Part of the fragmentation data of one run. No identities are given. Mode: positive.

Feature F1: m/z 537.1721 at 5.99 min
111.0422   734
126.0653   531
156.0724   578
164.9217   812
171.0687   750
193.1632   594
199.0916   547
215.0934   516
218.0751   594
229.1004   625
236.0845   641
257.9697   656
264.1082   703
265.1508   688
287.1436   781
292.0955   641
292.1465   969
303.1423   609
306.0515   781
341.0106   516
365.0941   672
372.1748   578
383.1436   672
402.1751   516
404.9975   609
423.2101   672
426.2330   1000
534.3644   609

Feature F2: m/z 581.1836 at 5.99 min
97.0680   696
102.0723   377
107.9641   522
108.0199   145
120.9846   406
125.0528   493
127.0303   551
162.0461   319
183.0103   290
187.1039   609
226.9485   551
243.1181   580
257.1616   435
273.0154   435
284.9623   348
331.1703   348
338.0949   522
347.1706   884
358.1529   594
360.9380   348
387.1353   696
490.0430   1000
499.0632   304
534.1022   724
542.2514   464
546.7516   435
565.6956   406
574.6920   377

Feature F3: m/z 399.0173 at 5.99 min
137.0591   169
148.0525   346
159.0201   181
163.0764   177
175.0457   181
177.0530   177
195.0126   188
201.0538   212
227.0625   169
238.0606   196
255.0666   342
267.0793   215
270.0906   185
271.0865   185
283.2481   173
283.2917   200
295.8731   173
296.3012   192
298.0797   489
299.0517   258
299.0909   181
311.3176   181
314.1227   177
320.0554   173
324.8192   173
357.0953   1000
357.1434   181
358.1026   169

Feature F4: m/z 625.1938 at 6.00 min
133.9848   774
171.0609   629
183.8648   613
224.9352   306
226.0051   484
232.9726   694
257.9314   500
287.1436   516
329.8893   790
357.1424   1000
371.1652   806
392.1956   968
397.0507   274
404.4013   613
427.2074   355
481.1531   436
535.6810   678
563.2225   436
579.6121   242
590.2256   838
620.6494   242
621.4045   484
622.4108   758

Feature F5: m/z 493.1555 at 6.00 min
126.0653   480
142.0623   490
155.0546   460
171.0582   440
189.0473   580
190.0364   550
219.0432   370
257.9666   390
262.0938   370
287.1493   520
298.9794   430
300.0058   490
319.0129   370
344.9323   570
349.6538   460
357.1469   1000
360.3409   570
364.4137   390
365.1534   390
369.1477   550
378.2119   410
378.3242   470
405.1447   470
422.2321   460
423.1814   390
430.1372   500
453.3047   440
485.4980   500

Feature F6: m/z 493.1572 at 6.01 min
98.9655   395
111.0401   462
155.0768   385
171.0608   1000
185.1515   472
189.0417   462
195.0070   450
210.2463   549
212.9213   418
215.0816   362
247.1028   604
259.1121   374
274.0159   385
311.8092   374
319.1194   395
328.1131   538
357.1515   450
363.2822   516
365.1586   538
366.1443   538
371.1814   385
374.1778   516
380.1844   395
383.1531   418
388.1540   439
437.1828   395
441.4294   538
491.1801   374

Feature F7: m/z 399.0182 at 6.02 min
108.0488   295
133.0281   327
135.0466   289
140.1381   449
148.0517   321
161.0538   295
175.0377   276
244.7246   301
267.0749   353
283.0590   314
283.2579   289
287.7137   404
298.0858   506
299.0919   667
300.0608   404
301.0977   455
310.0685   282
310.3079   564
311.0822   301
325.0664   891
326.0707   372
327.0396   289
342.0749   397
343.0790   282
357.0943   1000
357.1440   289
358.0993   282
359.1080   321

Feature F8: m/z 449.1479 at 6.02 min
113.9574   420
155.0273   568
156.0783   555
163.1068   494
215.0933   580
236.9926   469
251.0890   605
269.0082   568
283.3418   518
287.9906   555
295.0211   457
298.1367   518
304.1254   481
337.1476   950
339.0066   555
348.9878   457
351.1215   444
352.1329   481
387.1587   889
388.2481   432
392.1914   420
394.1449   778
399.1790   432
401.1577   555
405.1700   568
419.1707   432
423.1771   1000
437.1953   420

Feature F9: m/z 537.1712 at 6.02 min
96.0451   483
102.8842   86
128.0349   1000
156.0698   328
157.0610   776
207.0351   672
220.1313   655
267.1735   86
303.1449   759
352.1255   466
371.1540   586
417.1434   552
441.0699   534
446.4448   586
447.1389   690
465.2255   569
466.2521   431
510.1100   448
515.2292   707
530.1628   224
535.3031   880

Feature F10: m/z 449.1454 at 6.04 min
127.0325   600
171.0582   618
184.8862   527
236.0080   727
242.0761   836
272.3054   764
291.0181   1000
305.1815   618
308.9761   673
323.2249   655
328.8490   691
344.1748   673
351.1305   873
359.2459   564
388.1580   691
390.2154   655
401.1717   1000
403.0974   745
403.1294   800
405.1540   982
410.1932   836
417.1882   745
419.1789   600
423.1798   855
424.1685   564
437.2079   545
447.0884   527
447.2899   564

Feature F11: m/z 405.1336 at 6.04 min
108.0426   788
133.0741   904
142.0601   1000
171.0634   827
176.0768   481
226.9065   788
260.0228   500
273.1699   519
285.0059   481
320.1585   866
326.1404   539
354.6772   96
388.1740   827

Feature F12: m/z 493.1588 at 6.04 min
128.0439   1000
171.0611   575
191.1134   452
196.1733   767
240.9007   466
273.0054   630
274.1280   425
357.1440   493
369.1476   521
377.1210   452
381.1863   589
381.2602   548
385.0938   411
385.1484   507
387.1448   397
401.1640   616
408.1199   397
410.1771   548
419.1765   397
420.1770   657
423.1731   438
425.1406   384
426.1671   521
427.0715   671
434.3909   370
437.1829   466
451.1544   699
455.3323   575

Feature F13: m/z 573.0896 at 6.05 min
121.0327   391
133.0878   620
135.1160   402
149.0240   935
174.0648   424
217.0847   1000
220.1550   413
235.0883   446
236.0967   391
247.8668   348
253.1187   696
274.9854   489
297.0415   467
320.0410   402
321.1572   370
322.1952   435
327.1908   293
369.1208   348
371.1694   283
372.1593   467
383.0889   478
383.1161   337
414.8256   467
439.1451   391
451.1080   348
492.1378   467
503.2780   630
540.8432   304

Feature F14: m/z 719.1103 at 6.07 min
158.9649   302
193.0360   202
210.9048   149
211.0898   198
215.0846   153
221.0601   115
226.9575   130
252.9089   130
265.3192   130
267.7008   137
307.1247   134
329.1956   115
371.1584   1000
372.1546   168
372.1654   126
373.1693   118
385.1055   164
392.1836   137
394.1845   134
421.2429   160
437.1996   179
571.0952   153
589.1525   126
610.0591   221
616.3923   145
647.4291   141
708.3372   118
717.3281   115

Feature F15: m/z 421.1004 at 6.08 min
105.1145   286
106.8563   269
120.0886   166
125.9021   360
141.0898   280
146.9819   686
203.0486   223
221.0091   280
221.0566   1000
247.0698   251
247.9137   91
270.8687   69
275.7746   149
288.0074   211
321.1457   794
322.1342   103
322.6595   114
326.6617   263
333.0960   229
343.1969   274
357.0648   160
365.1470   103
372.3050   229
383.1549   183
402.1986   257
419.1776   269

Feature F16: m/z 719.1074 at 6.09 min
135.0789   285
158.9622   503
177.1267   249
188.1205   279
243.9343   249
259.9456   267
287.0523   176
296.9522   188
343.8904   200
354.8044   236
355.1644   218
365.1470   249
369.1397   194
371.1619   1000
371.2459   200
372.1169   218
372.1640   364
373.1702   194
374.1776   279
387.1271   285
389.1622   497
391.1199   218
396.3526   255
421.2445   297
440.1548   212
499.1561   218
585.1686   212
601.1301   218

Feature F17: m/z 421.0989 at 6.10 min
136.0128   440
146.9845   440
149.0227   354
221.0581   414
221.2756   172
222.9544   78
272.9166   336
297.1615   396
321.1470   621
322.1558   474
323.1389   233
327.2304   259
340.8266   207
357.1327   216
365.7064   86
377.1906   310
419.1818   1000
419.2598   293

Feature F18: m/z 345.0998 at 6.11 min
105.0362   1000
123.1173   301
147.0709   354
192.9447   381
199.1420   310
280.9214   434

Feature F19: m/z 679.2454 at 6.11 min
146.9985   559
158.9548   456
176.9811   368
187.1011   633
231.1745   544
254.1098   618
269.2531   397
278.8803   544
311.2998   412
334.1867   368
336.2018   588
357.1346   956
371.1623   427
372.1719   1000
390.9980   471
411.0683   382
414.1489   397
421.2346   412
532.7183   633
559.1110   456
565.0942   441
595.2404   397
616.3872   486
636.1099   353
637.0640   500
639.2007   692
677.3880   441
677.4812   588

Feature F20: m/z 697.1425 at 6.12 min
152.8050   235
218.9399   167
288.9236   210
294.8980   315
297.8206   167
301.1374   198
301.2203   161
303.0850   148
304.2955   228
337.1512   253
357.1289   222
357.1628   253
365.1395   222
371.1630   1000
372.1170   204
372.1570   204
389.1741   198
395.1649   161
421.2509   191
437.1870   198
448.8449   185
455.9907   154
464.1272   191
469.3126   179
548.1297   198
549.1926   235
628.3981   241
693.4625   191

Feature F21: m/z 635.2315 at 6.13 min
107.9682   714
135.0036   1000
217.1208   683
306.8701   587
321.2384   683
327.9328   301
344.6993   79
357.1365   428
361.1723   793
362.7854   476
365.1509   428
371.1693   476
407.1434   762
429.8646   381
493.1052   333
509.8268   666
511.1129   428
515.5681   79
541.8016   651
565.0989   413
578.3474   857
599.9062   539
613.9092   413
616.0081   301
633.0165   746
633.3521   698

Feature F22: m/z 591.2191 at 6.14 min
149.0251   333
162.9492   533
238.1040   716
240.8883   600
249.1155   483
263.9367   783
289.1232   550
290.0715   533
303.1128   483
316.2284   383
327.3204   467
349.1998   383
365.9196   516
371.1600   533
372.1670   416
373.1489   1000
389.1545   700
429.0150   733
450.1511   500
466.0157   367
510.3977   616
513.0720   783
531.3273   467
577.6440   350
585.5493   383
589.0895   667
589.3939   650
589.4398   450

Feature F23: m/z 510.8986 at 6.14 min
100.9133   404
140.0650   298
166.9958   360
171.0764   298
173.0580   263
186.0979   421
187.0739   377
202.0992   395
217.1150   447
218.1191   351
231.0807   447
233.1548   316
243.8816   219
278.9186   1000
279.9216   272
289.1367   307
290.9433   324
299.0791   254
303.1058   307
334.9796   281
352.1777   281
371.1445   412
371.1708   342
373.1390   219
381.0542   281
419.1987   351
426.1455   281
458.1821   272

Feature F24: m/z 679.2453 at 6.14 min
135.0050   231
155.9728   284
211.0840   403
243.1238   373
314.1719   149
356.1142   381
357.1252   246
357.1515   276
371.1631   1000
372.1670   328
387.1430   373
406.1721   276
407.2197   231
413.2542   224
419.1906   276
421.4348   239
430.6779   410
436.9706   164
479.1729   276
485.0943   276
495.0517   269
509.1978   179
525.1977   202
582.1252   224
589.3649   187
595.1384   164
613.1550   351
648.8680   351

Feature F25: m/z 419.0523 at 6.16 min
243.1144   830
271.2390   659
292.8883   851
298.3016   468
321.2347   213
398.1894   1000
416.2332   766

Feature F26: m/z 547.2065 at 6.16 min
105.0290   960
120.8838   100
128.9531   680
192.1575   700
197.9898   620
204.9868   640
209.0733   920
222.9068   560
226.9604   980
242.9127   720
262.8771   620
283.2613   520
339.2961   820
343.0126   660
375.0482   820
418.9990   300
429.6582   100
441.1199   680
441.1826   1000
445.1335   460
465.0794   740
466.1058   680
466.9441   640
487.2796   640
543.3035   720
545.4117   560

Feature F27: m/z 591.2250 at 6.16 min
158.9623   342
176.0661   474
193.9910   619
246.8775   474
258.1070   487
262.8997   421
276.9293   1000
292.8202   605
292.9258   197
310.0018   395
313.2130   355
331.1917   369
338.8856   500
358.1300   355
366.1365   289
371.1732   592
371.2076   474
401.1656   434
405.1898   316
436.9247   369
483.7800   395
485.3002   250
485.4756   434
505.0922   329
507.1115   395
520.1332   342
523.1015   355
524.5227   487

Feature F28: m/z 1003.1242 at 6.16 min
133.9778   239
183.1159   361
184.1157   245
242.9220   297
265.1928   290
270.0864   264
276.0656   226
288.9235   284
299.0893   1000
349.1736   226
349.7615   264
425.7767   303
438.1899   239
439.1908   271
440.1587   361
441.1709   284
513.1035   258
541.1253   284
563.3024   264
564.2570   297
615.2708   290
633.9681   264
740.3345   329
740.8491   277
756.7518   232
847.6406   226
909.3165   290
912.2177   239

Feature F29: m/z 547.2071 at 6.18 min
106.0575   1000
135.0096   880
184.9539   800
222.1973   560
233.0424   800
288.9269   860
304.8582   820
338.9480   360
339.9490   580
351.3075   660
372.1747   860
391.0571   160
394.3227   600
396.8086   740
408.1962   860
411.1208   560
439.1743   860
444.1558   480
480.8604   380
522.3463   500
537.1466   840
545.3701   720

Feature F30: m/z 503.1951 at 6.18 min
96.0919   1000
127.1155   707
201.0508   466
230.0864   741
245.0890   534
263.0741   414
274.0983   241
282.0334   603
285.9946   603
301.1375   638
310.0335   379
313.9250   586
339.0909   776
357.1290   466
365.0255   621
381.1142   690
383.1823   603
397.1298   690
401.1259   396
401.1617   638
411.1208   552
422.1255   328
422.1746   621
433.1866   500
435.1409   741
438.3696   483
443.3089   483
498.1563   466

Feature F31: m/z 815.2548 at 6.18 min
182.9617   846
185.1082   654
271.1505   558
279.1928   769
287.1435   808
301.1478   731
357.1478   693
371.1557   596
372.1747   596
373.1928   673
376.8505   577
383.9307   577
401.1577   827
431.8641   712
439.1492   577
478.1626   712
490.1970   731
516.9066   616
523.2792   846
533.1640   654
553.9932   596
639.2310   596
719.7073   1000
729.4220   596
750.2998   673
775.3320   693
785.6796   616
811.2621   962

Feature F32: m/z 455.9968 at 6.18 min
120.9845   327
133.0671   461
207.0666   490
217.0798   423
241.7695   48
284.9992   346
288.8458   365
291.0180   308
329.1341   539
360.1631   327
371.1554   1000
372.1652   548
389.2448   471
439.1451   385
445.5201   481
451.8035   48

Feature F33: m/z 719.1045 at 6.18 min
243.9468   292
291.2320   208
297.9203   233
299.9850   258
316.8409   192
323.9587   225
361.7891   242
371.1588   1000
372.0710   267
372.1530   258
373.1580   258
382.8006   375
389.1624   258
440.1591   167
443.3928   217
492.6633   333
539.2151   300
543.2248   275
576.3198   258
602.9568   158
611.0425   108
624.8508   117
632.4008   233
641.3411   208
701.6364   250
716.3368   225
716.4327   367
717.4292   200

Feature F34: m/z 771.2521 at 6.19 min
184.1049   567
204.9328   746
288.9202   1000
296.9935   567
357.1666   567
371.1540   865
371.1808   433
373.1544   463
375.2025   641
392.3254   418
394.1686   477
399.1740   597
418.9543   612
421.2387   627
426.7630   940
498.8096   477
499.1163   671
505.1191   463
610.1672   418
613.0811   492
613.1500   492
630.1255   582
646.6140   567
663.0466   537
686.3842   477
692.3885   761
737.6566   522
755.0885   433

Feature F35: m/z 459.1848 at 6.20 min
99.0664   512
107.0436   837
191.0198   1000
192.9474   814
210.0991   116
241.0829   512
265.9322   535
277.0121   581
303.1335   930
331.0469   1000
342.0659   837
371.1607   977
395.3568   116
397.0980   884
400.2732   628
442.2576   535
447.9556   651
453.2535   395
455.8419   419

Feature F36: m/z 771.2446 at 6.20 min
128.9486   402
142.9439   451
202.9063   524
214.9444   439
226.9424   414
240.9068   463
265.9614   549
271.1472   414
331.1772   475
357.0687   427
371.1563   1000
383.9189   463
408.8518   463
417.8753   561
425.2143   427
439.1366   463
524.2675   500
580.7238   475
581.1843   586
597.8945   475
617.8258   463
621.1002   549
629.3962   549
631.0649   439
700.3978   573
705.3102   463
708.3315   451
710.1072   463

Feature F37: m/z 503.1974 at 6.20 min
126.8642   633
131.0863   500
215.1195   733
226.9484   650
240.9686   767
253.0733   483
287.1063   400
289.1772   500
303.1543   500
307.2153   600
312.1291   400
322.7454   1000
339.0542   650
358.1564   567
365.1431   767
371.1670   916
379.1179   683
380.1067   600
381.0813   483
389.1779   367
395.1253   683
401.1497   733
424.1848   533
433.0809   700
447.1640   567
453.2789   550
461.1904   600
464.9679   517

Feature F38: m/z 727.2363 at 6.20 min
235.0519   509
243.1237   849
244.1240   830
279.9015   585
322.8563   774
365.1357   698
371.1575   1000
372.8737   528
385.1795   641
387.1429   509
398.9602   528
399.1687   623
400.1855   906
412.9184   830
463.2485   679
464.2514   509
497.9652   547
498.2318   509
508.1249   754
549.8363   830
559.0967   717
600.8619   717
606.8089   585
620.9117   679
641.3351   906
641.4216   641
683.3423   754
724.0224   547

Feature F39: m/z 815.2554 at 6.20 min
142.0672   491
158.9548   737
226.9304   825
249.2348   720
268.9591   526
300.9026   509
343.1416   702
359.8685   544
373.9390   526
387.1233   614
401.2493   790
430.9133   720
435.2166   474
437.1993   579
439.1324   614
463.1543   667
471.1597   544
526.2334   720
534.0558   842
539.0948   1000
650.3896   526
668.8627   684
729.3715   790
750.3159   491
762.0444   737
766.0549   790
800.4987   544
813.1677   754

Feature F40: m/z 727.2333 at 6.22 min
133.9848   427
134.9981   463
155.0596   622
158.9649   488
220.9354   549
222.8862   634
271.1573   574
288.1461   671
289.1741   463
301.1583   488
311.1280   439
353.0674   427
371.1522   805
394.3111   439
399.1807   829
422.2444   476
446.9919   610
463.2446   1000
499.8817   439
504.1810   524
507.2822   512
508.2823   439
549.2115   707
553.9606   463
557.3198   549
602.3122   427
614.0181   476
717.9301   488

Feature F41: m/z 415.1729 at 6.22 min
164.0589   648
240.9997   648
251.9950   593
259.1282   1000
372.1633   703

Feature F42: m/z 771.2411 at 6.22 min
175.0247   742
278.8971   693
301.1549   597
303.1423   581
338.0986   887
343.2267   693
367.2001   597
371.1794   887
373.1551   484
383.8724   613
389.1743   984
391.2029   839
392.3217   548
421.1286   677
435.2169   581
439.1536   742
466.8585   516
479.8748   661
507.2628   1000
524.9243   710
572.1946   548
647.0496   710
685.4047   645
701.0991   484
705.3160   500
727.3256   548
767.4885   484
769.4581   597

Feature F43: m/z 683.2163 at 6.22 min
140.0722   786
156.0773   928
157.0835   928
171.0602   947
187.0903   803
189.9596   750
190.2313   679
239.8578   1000
243.1212   679
244.1211   660
262.9032   625
265.9648   571
306.1211   643
331.1848   893
337.2282   803
358.1642   679
361.0061   643
371.1642   893
390.0976   696
404.3053   857
435.8726   607
454.2162   750
597.3597   732
626.2151   660
651.4058   732
656.2505   964
667.8650   839
679.4742   982

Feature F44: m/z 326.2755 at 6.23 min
136.0291   551
184.2060   1000
186.2202   522
206.2599   493
209.1051   666
266.0135   72

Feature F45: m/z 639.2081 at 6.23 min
128.0417   415
155.0692   415
158.9724   439
171.0141   488
184.1023   464
199.0804   451
216.1045   415
226.9485   549
230.9266   500
244.1273   427
271.1516   573
301.1411   525
303.1441   464
332.8675   488
344.7143   439
361.1952   500
366.1559   500
369.4308   537
371.1577   1000
371.1663   902
417.1599   464
467.2284   561
513.2797   537
595.3475   451
598.4012   427
611.3086   488
612.3178   610
621.2544   476

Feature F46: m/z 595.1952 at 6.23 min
107.9641   623
112.0449   492
149.0204   492
155.0670   722
158.9524   574
168.0444   623
171.0635   837
189.1075   1000
215.0875   574
226.9456   640
238.2638   508
261.1313   558
275.1406   558
301.1307   689
317.1140   590
342.8396   475
347.1685   558
355.3561   689
371.1661   492
372.4321   426
389.1783   607
440.0591   738
442.0529   443
478.2323   689
509.2790   607
522.3420   590
528.1898   590
560.8680   443

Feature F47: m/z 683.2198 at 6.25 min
126.0632   494
141.0539   482
155.0721   530
171.0636   855
172.0621   1000
181.2270   578
204.9815   494
232.0957   554
235.1316   603
247.2095   663
257.1076   735
262.1004   615
291.6910   542
303.1443   530
350.1716   518
357.1520   482
371.1813   530
375.1914   542
406.1751   578
406.6822   542
420.2309   482
444.1690   518
482.2673   687
558.4860   663
590.2406   518
631.3960   494
672.5388   554
681.4353   590

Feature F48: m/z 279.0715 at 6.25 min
106.0823   21
112.9781   29
116.0063   33
120.9190   25
121.0275   237
122.0326   23
149.0230   1000
150.0270   115
153.9514   22

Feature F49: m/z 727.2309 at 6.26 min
107.9745   494
128.1139   404
147.0035   393
171.0610   438
214.1197   416
217.0830   595
288.9239   483
301.1413   1000
339.2306   371
350.4063   562
357.1445   371
371.1641   932
385.1801   371
385.2973   539
420.1901   438
425.8349   337
444.1768   607
445.1496   393
446.1735   876
446.8533   404
447.1858   449
448.2007   472
486.9598   472
498.1659   472
570.9293   348
648.3823   416
680.4174   461
711.4242   393

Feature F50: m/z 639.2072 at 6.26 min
112.0492   309
126.0654   352
127.0349   338
155.0602   532
160.9991   345
190.9816   331
199.0976   309
215.0912   424
219.0286   352
244.1150   302
247.1063   295
301.1430   424
303.1443   324
347.1910   352
361.1914   1000
362.1606   316
362.2023   302
365.1341   396
368.8422   302
387.8761   403
390.2001   345
391.1898   367
401.8442   389
431.8027   352
467.8657   302
553.2964   504
560.0533   302
596.3439   295

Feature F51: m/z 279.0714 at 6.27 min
113.9404   21
114.1296   24
115.1289   24
121.0286   147
122.0310   37
148.8392   22
149.0231   1000
150.0259   121
151.0255   23
167.0370   20
256.0584   22

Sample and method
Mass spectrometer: maXis
Method: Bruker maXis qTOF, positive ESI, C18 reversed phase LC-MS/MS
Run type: standard
Material: natural product library compound MLS001158477
Project: NIH Natural Products Library
